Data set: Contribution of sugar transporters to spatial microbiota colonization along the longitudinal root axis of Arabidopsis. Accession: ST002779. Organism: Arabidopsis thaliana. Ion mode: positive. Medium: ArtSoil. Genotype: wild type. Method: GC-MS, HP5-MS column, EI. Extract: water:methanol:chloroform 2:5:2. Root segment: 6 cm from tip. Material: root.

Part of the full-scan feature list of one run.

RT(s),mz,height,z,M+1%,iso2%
351,207.027,2.6e5,1,20,13
351,295.095,6.9e4,1,29,16
363,207.027,6.7e5,-,-,-
363,295.095,1.8e5,1,29,17
363,208.027,1.4e5,-,-,-
363,209.023,9.4e4,-,-,-
363,190.996,4.1e4,1,18,28
363,225.036,3.2e4,1,21,13
364,73.045,3.6e5,-,-,-
364,130.065,1.3e5,-,-,-
364,134.039,1.2e5,1,10,5
364,199.058,8.1e4,1,12,4
364,184.035,7.0e4,1,10,4
364,107.015,7.0e4,1,6,2
364,110.018,3.5e4,1,5,-
366,117.070,2.9e5,1,10,4
366,191.086,1.1e5,-,-,-
366,190.079,9.8e4,-,-,-
366,149.051,8.7e4,-,-,-
366,131.032,3.0e4,1,18,-
366,147.062,6.6e5,1,16,-
366,73.045,6.2e5,1,8,-
366,66.019,4.6e4,-,-,-
366,219.081,2.9e4,1,21,10
368,131.085,1.4e5,1,11,-
368,184.035,5.8e4,1,10,4
368,110.018,4.6e4,1,4,-
368,200.065,4.0e4,1,12,4
372,173.095,4.1e4,1,13,4
383,72.078,5.0e4,-,-,-
394,116.086,8.1e4,1,11,4
408,281.043,5.7e4,1,27,17
421,147.064,3.8e6,1,17,-
421,73.046,2.6e6,-,-,-
421,133.048,1.2e6,-,-,-
421,220.078,6.9e5,1,18,8
421,235.101,6.0e5,1,19,8
421,149.052,5.8e5,-,-,-
421,75.027,3.9e5,-,-,-
421,205.091,3.3e5,1,18,8
421,100.019,3.2e5,1,9,-
421,131.032,3.0e5,-,-,-
421,160.022,2.9e5,1,14,8
421,146.078,2.9e5,-,-,-
421,190.068,2.8e5,1,17,8
421,86.040,2.7e5,1,9,-
421,74.046,2.5e5,-,-,-
421,89.040,2.0e5,1,9,5
421,134.047,1.9e5,-,-,-
421,162.085,1.5e5,-,-,-
421,72.036,1.5e5,-,-,-
421,71.989,1.4e5,-,-,-
421,132.030,1.2e5,-,-,-
421,135.043,1.0e5,-,-,-
421,103.042,1.0e5,-,-,-
421,69.973,9.0e4,1,7,-
421,174.037,8.6e4,-,-,-
421,150.050,7.4e4,-,-,-
421,119.032,7.3e4,1,13,-
421,86.004,6.0e4,-,-,-
421,163.065,6.0e4,-,-,-
421,117.017,5.2e4,-,-,-
421,148.172,4.7e4,-,-,-
421,115.001,4.6e4,-,-,-
421,151.042,3.8e4,1,13,4
421,61.014,3.7e4,-,-,-
421,60.030,3.5e4,-,-,-
421,66.019,3.2e4,-,-,-
421,102.029,3.1e4,-,-,-
421,76.026,3.0e4,-,-,-
421,117.049,2.9e4,-,-,-
422,355.064,3.3e5,1,35,23
422,266.994,2.8e5,1,25,19
423,142.065,3.6e4,1,12,-
441,180.080,7.7e4,1,16,5
441,165.057,3.2e4,1,14,5
444,281.046,2.8e5,1,28,17
444,369.114,9.8e4,1,37,23
444,265.014,3.2e4,1,28,24
444,148.064,3.2e4,-,-,-
447,241.043,3.4e5,1,16,7
447,163.058,5.6e4,1,16,9
447,133.046,3.0e4,-,-,-
453,73.046,9.7e5,-,-,-
453,132.082,7.3e5,1,11,4
453,89.040,1.2e5,1,9,5
453,74.046,9.2e4,-,-,-
468,228.062,1.3e6,1,13,4
468,73.046,1.1e6,1,9,-
468,110.019,5.2e5,1,4,-
468,184.036,5.1e5,1,11,4
468,134.041,4.7e5,1,9,-
468,77.020,4.2e5,1,10,-
468,68.993,1.7e5,-,-,-
468,136.020,9.6e4,1,5,2
468,285.081,8.1e4,1,14,5
468,130.066,3.4e4,-,-,-
468,63.005,2.8e4,-,-,-
468,118.045,4.2e4,1,11,-
470,281.045,4.1e4,1,28,18
483,147.064,3.5e5,1,15,-
483,281.047,2.6e5,1,28,17
483,73.046,1.3e5,-,-,-
483,369.117,8.1e4,1,36,23
483,189.085,7.6e4,1,16,9
483,149.054,4.3e4,-,-,-
483,265.016,2.8e4,1,27,21
484,174.110,4.0e4,1,18,8
492,179.049,6.8e4,1,15,5
492,135.060,4.6e4,1,14,4
492,77.028,4.1e4,-,-,-
492,105.032,3.7e4,1,8,-
498,175.145,3.8e4,1,14,1
499,116.050,4.7e4,-,-,-
499,132.081,3.1e4,-,-,-
507,174.110,1.5e5,1,17,7
512,73.046,4.5e6,1,9,-
512,300.067,4.2e6,-,-,-
512,301.064,2.4e6,1,19,5
512,147.063,2.1e6,1,16,-
512,205.103,7.7e5,1,20,-
512,133.011,5.4e5,-,-,-
512,117.034,5.3e5,1,9,12
512,192.987,4.6e5,-,-,-
512,133.042,4.2e5,-,-,-
512,149.050,3.4e5,-,-,-
512,218.110,3.1e5,1,20,8
512,75.033,2.9e5,-,-,-
512,151.031,2.7e5,1,10,-
512,131.033,2.7e5,-,-,-
512,134.995,2.0e5,-,-,-
512,191.085,1.9e5,1,17,-
512,103.055,1.8e5,1,10,-
512,227.034,1.5e5,-,-,-
512,204.094,1.5e5,-,-,-
512,208.029,1.5e5,-,-,-
512,189.019,1.5e5,-,-,-
512,203.087,1.4e5,-,-,-
512,209.022,1.4e5,-,-,-
512,191.998,1.1e5,-,-,-
512,89.040,1.1e5,1,8,-
512,180.952,1.1e5,1,13,-
512,269.019,1.1e5,1,22,12
512,221.080,1.1e5,1,22,-
512,129.070,1.0e5,-,-,-
512,193.987,8.6e4,-,-,-
512,194.993,8.6e4,-,-,-
512,118.996,7.9e4,-,-,-
512,134.011,7.6e4,-,-,-
512,217.103,7.3e4,-,-,-
512,136.975,6.7e4,-,-,-
512,134.041,6.5e4,-,-,-
512,77.017,5.9e4,-,-,-
512,252.988,5.4e4,-,-,-
512,101.039,4.9e4,1,12,-
512,61.011,4.7e4,-,-,-
512,164.966,4.7e4,1,19,49
512,176.992,4.7e4,-,-,-
512,102.998,4.3e4,-,-,-
512,163.058,4.3e4,1,17,-
512,150.049,4.3e4,-,-,-
512,72.037,4.1e4,-,-,-
512,132.033,3.9e4,-,-,-
512,177.070,3.8e4,1,17,-
512,212.994,3.8e4,1,12,-
512,293.135,3.1e4,1,29,15
512,104.979,3.1e4,-,-,-
512,175.057,2.8e4,1,20,-
512,314.089,3.0e6,1,27,15
512,283.035,1.1e6,1,25,14
512,207.030,7.1e5,-,-,-
512,225.048,6.5e5,1,17,-
512,190.998,5.5e5,-,-,-
512,210.998,4.6e5,-,-,-
512,115.001,1.6e5,1,13,-
512,298.058,1.1e5,-,-,-
512,267.003,9.0e4,1,26,-
512,211.998,6.8e4,-,-,-
512,102.965,5.9e4,-,-,-
512,255.002,5.8e4,1,19,13
512,120.983,5.7e4,-,-,-
512,313.080,4.4e4,-,-,-
512,178.974,4.3e4,-,-,-
512,182.964,3.6e4,-,-,-
512,162.967,3.4e4,-,-,-
512,190.019,3.2e4,-,-,-
522,180.044,3.6e4,1,14,-
534,174.109,9.2e4,1,17,8
535,147.063,2.3e5,1,14,-
538,341.013,1.0e6,1,34,24
538,429.082,5.3e5,1,43,29
538,73.046,4.4e5,1,8,-
538,324.981,2.7e5,1,31,22
538,207.029,3.0e4,1,20,14
541,140.030,1.2e5,1,5,-
541,151.058,7.0e4,1,11,-
541,200.068,5.5e4,1,13,4
541,82.064,4.7e4,-,-,-
541,134.041,2.8e4,1,13,-
555,245.061,2.7e4,1,19,10
563,117.035,4.6e4,1,11,5
563,215.143,4.0e4,1,17,-
563,97.100,1.0e5,1,9,-
563,127.110,9.3e4,1,13,-
563,145.120,7.1e4,1,10,-
563,115.110,5.3e4,1,7,-
563,69.069,5.2e4,1,9,-
569,204.121,3.7e5,1,20,8
569,73.046,2.5e5,1,8,-
569,218.100,2.0e5,1,20,8
569,188.090,6.1e4,-,-,-
569,100.056,4.1e4,1,13,3
569,116.051,3.3e4,-,-,-
569,278.139,3.1e4,1,29,14
587,73.046,2.3e5,1,8,-
587,219.111,1.2e5,1,20,9
587,218.132,1.0e5,-,-,-
587,291.147,5.7e4,-,-,-
587,117.072,4.7e4,1,12,4
587,101.064,4.1e4,1,12,-
587,292.152,3.6e4,-,-,-
592,191.090,4.6e4,1,18,8
592,73.046,1.1e5,1,8,-
592,221.082,8.6e4,1,22,12
592,281.048,3.2e4,1,26,16
606,73.046,9.4e4,-,-,-
606,160.078,4.5e4,1,12,5
620,243.085,3.9e4,1,23,10
646,281.050,9.1e5,1,30,18
646,326.964,4.4e5,1,31,21
646,415.034,3.1e5,1,39,28
646,503.104,2.8e5,1,50,35
646,341.015,1.8e5,1,32,21
646,399.002,1.3e5,1,39,28
646,221.083,8.2e4,1,23,14
646,382.971,5.9e4,1,39,-
646,324.984,4.9e4,1,34,-
646,384.979,3.3e4,1,34,21
646,284.047,3.2e4,-,-,-
648,73.047,7.8e5,1,8,-
648,147.065,6.4e5,1,15,-
648,233.101,1.8e5,1,20,9
648,245.064,1.3e5,1,19,10
648,189.111,1.1e5,-,-,-
648,149.053,9.5e4,-,-,-
648,307.121,8.4e4,1,29,15
648,191.092,7.7e4,-,-,-
648,133.013,7.2e4,-,-,-
648,175.059,6.2e4,1,18,-
648,335.114,6.1e4,1,27,14
648,265.111,5.8e4,1,25,13
648,133.045,5.5e4,-,-,-
648,263.129,5.0e4,1,25,-
648,101.041,4.9e4,1,11,-
648,190.092,4.9e4,-,-,-
648,217.071,4.5e4,1,22,11
648,131.034,3.3e4,1,16,-
650,84.043,3.0e4,-,-,-
653,174.110,7.4e4,1,19,8
654,73.046,7.4e4,-,-,-
659,159.082,3.8e4,1,13,6
659,155.105,3.0e4,1,11,-
666,217.064,5.4e4,-,-,-
667,232.110,3.4e5,1,19,8
667,100.054,5.6e4,-,-,-
667,218.095,5.5e4,1,20,10
667,188.122,3.1e4,1,21,-
668,73.045,6.6e5,1,9,-
668,147.061,2.8e5,1,15,-
668,149.049,3.7e4,-,-,-
668,156.079,1.3e6,1,13,4
668,258.089,1.5e5,1,21,9
668,230.095,1.3e5,1,19,-
670,84.042,1.5e5,1,6,-
670,174.090,8.4e4,1,13,4
670,158.060,4.0e4,-,-,-
672,174.108,6.5e5,1,18,8
672,73.045,2.6e5,1,8,-
672,147.061,2.5e5,1,15,-
672,86.039,6.7e4,1,10,4
672,100.054,3.4e4,-,-,-
672,149.050,3.2e4,-,-,-
672,246.125,3.1e4,-,-,-
672,304.148,2.6e5,1,27,13
672,216.080,5.0e4,1,20,9
676,314.107,6.3e4,1,28,13
680,263.176,3.9e4,1,26,6
690,221.081,4.5e4,1,23,12
700,148.108,5.1e5,1,12,1
700,174.090,2.5e5,1,13,4
700,133.084,5.7e4,1,12,-
700,84.042,2.9e4,1,9,-
709,73.045,1.1e5,-,-,-
709,159.091,4.1e4,1,14,7
723,246.130,4.2e5,1,21,9
723,73.046,2.1e5,1,9,-
723,128.087,1.0e5,-,-,-
723,156.081,7.9e4,1,16,-
723,84.043,7.5e4,1,8,4
723,230.098,6.4e4,1,21,9
723,348.141,3.4e4,1,30,16
729,96.079,3.9e4,-,-,-
734,174.110,3.4e4,1,17,8
743,355.064,9.7e5,1,37,24
743,73.046,4.4e5,1,8,-
743,147.063,2.8e5,1,15,-
743,400.977,2.6e5,1,37,27
743,221.080,2.4e5,1,22,12
743,281.046,2.3e5,1,28,16
743,266.995,9.3e4,1,26,21
743,415.028,8.2e4,1,40,28
743,326.960,7.8e4,1,32,20
743,384.948,4.4e4,1,35,30
743,149.053,3.3e4,-,-,-
743,245.097,2.9e4,1,22,11
765,156.081,4.5e4,-,-,-
765,173.107,3.5e4,1,14,5
775,73.046,4.1e5,1,8,-
775,217.103,3.0e5,1,20,8
775,204.096,2.7e5,1,20,8
775,333.166,9.5e4,1,30,13
775,189.073,8.4e4,1,18,-
775,191.087,5.2e4,1,18,10
775,129.069,3.1e4,-,-,-
788,185.066,3.0e4,-,-,-
788,186.075,7.4e5,1,13,1
788,155.057,7.1e5,1,15,7
788,128.047,5.9e5,-,-,-
788,171.052,2.7e5,1,12,1
788,146.057,2.6e5,-,-,-
788,101.036,2.5e5,-,-,-
788,77.036,1.1e5,-,-,-
788,127.039,9.4e4,-,-,-
788,102.038,9.2e4,-,-,-
788,89.037,7.8e4,-,-,-
788,130.055,7.1e4,-,-,-
788,154.049,6.5e4,-,-,-
788,118.062,6.3e4,-,-,-
788,116.048,5.9e4,-,-,-
788,76.027,5.7e4,-,-,-
788,91.052,5.3e4,1,10,-
788,100.027,4.1e4,-,-,-
788,74.013,4.0e4,-,-,-
788,153.042,3.4e4,-,-,-
788,133.040,3.2e4,-,-,-
788,63.021,2.8e4,-,-,-
788,217.103,5.9e5,1,25,9
788,73.046,5.6e5,-,-,-
788,147.062,4.6e5,1,14,-
788,319.150,2.4e5,1,28,14
788,129.063,1.6e5,-,-,-
788,205.102,1.5e5,-,-,-
788,103.054,1.0e5,-,-,-
788,189.072,1.0e5,1,19,-
788,307.150,9.9e4,1,28,13
788,204.095,8.1e4,-,-,-
788,117.042,7.2e4,-,-,-
788,332.157,6.0e4,1,31,15
788,149.051,5.7e4,-,-,-
788,74.045,5.2e4,-,-,-
788,191.085,4.0e4,1,16,9
788,277.140,3.8e4,1,30,15
788,243.117,3.7e4,1,24,13
788,131.032,3.1e4,-,-,-
788,206.102,3.1e4,-,-,-
803,171.075,4.5e4,1,17,-
803,243.095,3.6e4,1,23,-
803,217.095,4.4e4,1,21,11
803,292.131,4.2e4,1,31,15
803,333.134,3.6e4,1,33,16
805,299.069,3.5e4,1,25,14
805,357.110,3.2e4,1,28,15
806,156.083,5.1e4,1,15,6
807,217.074,2.5e6,1,20,9
807,73.047,1.2e6,1,8,-
807,147.065,6.5e5,1,15,-
807,450.209,3.6e5,1,40,21
807,232.093,2.0e5,1,27,10
807,305.140,1.7e5,1,29,14
807,191.091,1.3e5,1,16,8
807,149.052,1.1e5,-,-,-
807,257.101,9.6e4,1,21,10
807,133.013,7.2e4,-,-,-
807,169.066,4.9e4,1,15,11
807,133.043,4.8e4,-,-,-
807,131.035,4.7e4,1,14,-
807,203.091,4.6e4,-,-,-
807,143.051,3.8e4,1,15,12
807,129.036,3.7e4,-,-,-
807,129.069,3.7e4,-,-,-
807,245.102,3.2e4,-,-,-
826,429.085,5.0e5,1,42,29
826,73.046,3.5e5,1,8,-
826,341.015,2.2e5,1,32,22
826,355.067,2.2e5,1,35,22
826,221.082,1.6e5,1,22,13
826,281.049,8.6e4,1,26,16
826,400.981,7.6e4,1,38,28
826,207.031,6.2e4,1,21,15
826,266.998,4.2e4,-,-,-
